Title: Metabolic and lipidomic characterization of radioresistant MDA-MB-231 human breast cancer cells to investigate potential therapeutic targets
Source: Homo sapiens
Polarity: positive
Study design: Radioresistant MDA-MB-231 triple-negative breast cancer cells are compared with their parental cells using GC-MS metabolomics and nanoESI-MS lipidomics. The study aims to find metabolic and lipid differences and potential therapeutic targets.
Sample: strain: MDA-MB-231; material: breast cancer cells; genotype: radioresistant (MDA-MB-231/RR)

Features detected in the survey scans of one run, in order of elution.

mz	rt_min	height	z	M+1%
828.7	0.29	1.8e4	-	-
1085.8	0.29	1.8e4	-	-
769.4	0.29	1.7e4	-	-
808.7	0.29	1.7e4	-	-
623.4	0.29	1.7e4	-	-
910.2	0.29	1.6e4	-	-
597.0	0.29	1.6e4	-	-
609.3	0.29	3.2e4	-	-
1009.5	0.29	3.2e4	-	-
608.5	0.29	3.1e4	-	-
703.5	0.29	2.7e4	-	-
744.5	0.29	1.9e4	-	-
614.4	0.29	1.8e4	-	-
1039.6	0.29	1.8e4	-	-
707.7	0.29	1.7e4	-	-
799.6	0.29	3.1e4	-	-
824.7	0.29	2.8e4	-	-
732.2	0.29	2.5e4	-	-
1038.5	0.29	1.9e4	1	77
747.3	0.29	1.7e4	-	-
625.8	0.29	1.7e4	-	-
1056.2	0.29	1.7e4	-	-
686.2	0.29	1.6e4	-	-
750.3	0.29	1.6e4	-	-
1035.6	0.30	2.9e4	-	-
798.1	0.30	2.4e4	-	-
822.3	0.30	2.1e4	-	-
791.2	0.30	2.0e4	-	-
791.0	0.30	1.7e4	-	-
1017.9	0.30	1.6e4	-	-
812.8	0.30	2.1e4	-	-
1041.8	0.30	1.8e4	-	-
596.3	0.30	1.8e4	-	-
624.8	0.30	2.4e4	-	-
721.3	0.30	2.3e4	-	-
825.2	0.30	2.3e4	-	-
687.7	0.30	1.9e4	-	-
577.7	0.30	1.9e4	-	-
598.8	0.30	1.8e4	-	-
809.3	0.30	1.8e4	-	-
816.4	0.30	2.8e4	-	-
896.7	0.30	2.4e4	-	-
783.6	0.30	2.3e4	-	-
776.4	0.30	2.1e4	-	-
623.2	0.30	2.0e4	-	-
1040.4	0.30	2.0e4	-	-
586.7	0.30	1.9e4	-	-
1033.4	0.30	1.6e4	-	-
625.1	0.31	2.2e4	-	-
777.4	0.31	1.9e4	1	70
1034.6	0.31	1.7e4	-	-
766.3	0.31	1.7e4	1	74
746.4	0.31	3.1e4	-	-
1168.5	0.31	3.0e4	1	71
684.1	0.31	2.8e4	-	-
836.5	0.31	1.6e4	-	-
578.5	0.31	3.3e4	1	52
579.1	0.31	2.5e4	-	-
774.5	0.31	2.3e4	-	-
1168.7	0.31	2.1e4	-	-
719.4	0.31	1.8e4	-	-
919.3	0.31	1.6e4	-	-
790.1	0.31	2.3e4	-	-
770.4	0.31	2.2e4	-	-
590.6	0.31	2.1e4	-	-
920.0	0.31	2.0e4	-	-
533.1	0.31	1.8e4	-	-
701.7	0.31	1.7e4	-	-
799.9	0.31	3.2e4	-	-
799.3	0.31	2.7e4	-	-
821.2	0.31	2.7e4	-	-
796.6	0.31	2.3e4	-	-
1036.7	0.31	1.9e4	-	-
768.6	0.31	1.8e4	-	-
986.7	0.31	1.7e4	-	-
1069.5	0.31	1.6e4	-	-
576.8	0.32	2.7e4	-	-
833.1	0.32	2.4e4	-	-
1042.5	0.32	2.0e4	-	-
685.5	0.32	1.9e4	-	-
791.5	0.32	1.7e4	-	-
643.0	0.32	1.6e4	-	-
611.6	0.32	2.7e4	-	-
815.0	0.32	2.6e4	-	-
687.5	0.32	2.6e4	-	-
685.9	0.32	2.4e4	-	-
616.8	0.32	2.0e4	-	-
732.2	0.32	2.3e4	-	-
628.9	0.32	2.1e4	-	-
836.3	0.32	1.9e4	-	-
985.6	0.32	1.8e4	-	-
730.5	0.32	1.8e4	-	-
812.2	0.32	1.7e4	-	-
622.5	0.32	1.6e4	-	-
484.2	0.32	1.6e4	-	-
594.4	0.32	3.0e4	-	-
627.1	0.32	2.6e4	-	-
633.1	0.32	1.9e4	-	-
1033.9	0.32	1.7e4	-	-
685.1	0.33	2.3e4	-	-
824.5	0.33	2.0e4	-	-
776.8	0.33	1.9e4	-	-
742.3	0.33	1.7e4	-	-
897.7	0.33	1.6e4	-	-
731.1	0.33	1.6e4	-	-
812.5	0.33	1.6e4	-	-
895.5	0.33	3.0e4	-	-
784.8	0.33	2.9e4	-	-
576.1	0.33	2.2e4	-	-
794.4	0.33	2.1e4	1	70
687.8	0.33	2.1e4	-	-
630.9	0.33	1.8e4	-	-
626.6	0.33	2.4e4	-	-
687.0	0.33	2.2e4	-	-
641.2	0.33	2.1e4	-	-
823.9	0.33	2.0e4	-	-
735.5	0.33	2.0e4	-	-
806.6	0.33	1.9e4	-	-
640.8	0.33	1.8e4	-	-
622.8	0.33	1.8e4	-	-
631.7	0.33	1.7e4	-	-
730.5	0.33	1.7e4	-	-
778.2	0.33	1.7e4	-	-
677.0	0.33	1.6e4	-	-
896.5	0.33	2.8e4	-	-
1009.8	0.33	2.6e4	-	-
640.6	0.33	2.3e4	-	-
796.7	0.33	2.1e4	-	-
583.1	0.33	2.0e4	-	-
1058.2	0.33	1.7e4	-	-
828.9	0.33	2.3e4	-	-
776.2	0.33	2.2e4	-	-
590.8	0.33	2.2e4	-	-
809.5	0.33	2.1e4	-	-
747.5	0.33	2.0e4	-	-
586.4	0.33	2.0e4	-	-
1041.0	0.33	1.9e4	-	-
1038.2	0.33	1.7e4	-	-
485.0	0.33	1.6e4	-	-
614.9	0.34	3.2e4	-	-
564.2	0.34	1.9e4	-	-
744.6	0.34	1.7e4	-	-
565.1	0.34	1.7e4	-	-
720.3	0.34	3.4e4	-	-
532.1	0.34	2.7e4	-	-
1034.9	0.34	2.4e4	-	-
831.1	0.34	2.0e4	-	-
1169.0	0.34	1.8e4	-	-
833.0	0.34	2.5e4	-	-
797.0	0.34	2.5e4	-	-
733.1	0.34	2.2e4	-	-
670.8	0.34	1.9e4	-	-
685.9	0.34	1.7e4	-	-
798.9	0.34	2.9e4	-	-
734.6	0.34	2.7e4	1	57
703.4	0.34	2.4e4	-	-
684.9	0.34	2.3e4	-	-
706.5	0.34	2.2e4	-	-
575.7	0.34	1.9e4	-	-
504.7	0.34	1.7e4	-	-
1027.7	0.34	1.6e4	-	-
774.7	0.34	2.8e4	-	-
834.0	0.34	2.4e4	-	-
576.6	0.34	2.4e4	-	-
784.0	0.34	2.2e4	-	-
593.5	0.34	2.2e4	-	-
595.7	0.34	2.1e4	-	-
616.5	0.34	1.8e4	-	-
782.6	0.35	3.0e4	-	-
823.0	0.35	2.7e4	-	-
809.6	0.35	2.3e4	-	-
595.2	0.35	2.3e4	-	-
718.4	0.35	2.3e4	-	-
702.2	0.35	2.2e4	-	-
1036.7	0.35	2.1e4	1	97
834.7	0.35	2.0e4	-	-
591.9	0.35	1.9e4	-	-
776.4	0.35	1.9e4	-	-
827.8	0.35	1.9e4	-	-
813.9	0.35	1.8e4	-	-
827.1	0.35	1.8e4	-	-
985.8	0.35	1.7e4	-	-
719.9	0.35	1.6e4	-	-
1014.2	0.35	3.2e4	-	-
805.4	0.35	2.8e4	-	-
768.4	0.35	2.5e4	-	-
607.4	0.35	2.4e4	-	-
686.3	0.35	2.3e4	-	-
1035.2	0.35	2.2e4	-	-
580.7	0.35	1.9e4	-	-
600.6	0.35	1.7e4	-	-
612.5	0.35	2.6e4	-	-
783.1	0.35	2.0e4	-	-
704.6	0.35	2.3e4	-	-
825.6	0.35	2.2e4	-	-
707.8	0.35	1.7e4	-	-
508.9	0.35	1.7e4	-	-
792.3	0.36	2.4e4	-	-
706.6	0.36	2.0e4	-	-
598.4	0.36	1.8e4	-	-
